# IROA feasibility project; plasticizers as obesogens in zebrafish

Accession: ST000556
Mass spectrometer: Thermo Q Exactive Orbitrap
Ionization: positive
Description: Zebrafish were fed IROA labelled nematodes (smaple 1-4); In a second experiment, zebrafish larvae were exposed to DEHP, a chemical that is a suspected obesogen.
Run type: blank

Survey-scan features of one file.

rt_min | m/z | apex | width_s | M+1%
10.78 | 83.517 | 6.2e4 | 2 | -
10.78 | 90.507 | 6.6e4 | 5 | -
10.78 | 261.109 | 2.4e4 | 2 | -
10.80 | 109.065 | 3.7e4 | 3 | -
10.80 | 151.112 | 6.1e4 | 3 | -
10.80 | 265.177 | 1.9e4 | 4 | -
10.81 | 211.133 | 2.6e4 | 5 | -
10.81 | 99.505 | 1.9e4 | 7 | -
10.81 | 174.994 | 1.9e4 | 31 | -
10.81 | 83.517 | 7.8e4 | 2 | -
10.81 | 327.141 | 6.5e4 | 3 | -
10.81 | 90.502 | 6.4e4 | 5 | -
10.82 | 225.111 | 1.7e4 | 3 | -
10.82 | 103.507 | 2.2e4 | 1 | -
10.82 | 339.140 | 1.7e4 | 3 | -
10.83 | 209.154 | 2.8e4 | 4 | -
10.84 | 73.532 | 6.7e4 | 4 | -
10.85 | 90.549 | 7.2e4 | 3 | -
10.85 | 241.142 | 1.8e4 | 5 | -
10.85 | 263.161 | 6.0e4 | 16 | -
10.85 | 427.264 | 3.3e4 | 3 | 25
10.85 | 155.504 | 1.9e4 | 22 | -
10.85 | 184.485 | 1.8e4 | 1 | -
10.86 | 90.506 | 7.0e4 | 5 | -
10.87 | 90.504 | 6.9e4 | 7 | -
10.87 | 223.169 | 3.5e4 | 22 | -
10.87 | 81.502 | 1.6e4 | 5 | -
10.88 | 141.127 | 2.1e4 | 5 | -
10.88 | 181.122 | 2.2e4 | 4 | -
10.88 | 224.146 | 2.1e4 | 2 | -
10.89 | 99.014 | 5.6e4 | 7 | -
10.89 | 123.116 | 3.4e4 | 4 | -
10.89 | 83.517 | 7.2e4 | 3 | -
10.89 | 199.132 | 1.7e4 | 3 | -
10.89 | 251.162 | 1.7e4 | 7 | -
10.89 | 167.107 | 1.7e4 | 5 | -
10.90 | 207.136 | 3.7e4 | 3 | -
10.90 | 83.517 | 6.4e4 | 4 | -
10.90 | 467.093 | 4.0e4 | 2 | 13
10.90 | 83.038 | 3.1e4 | 3 | -
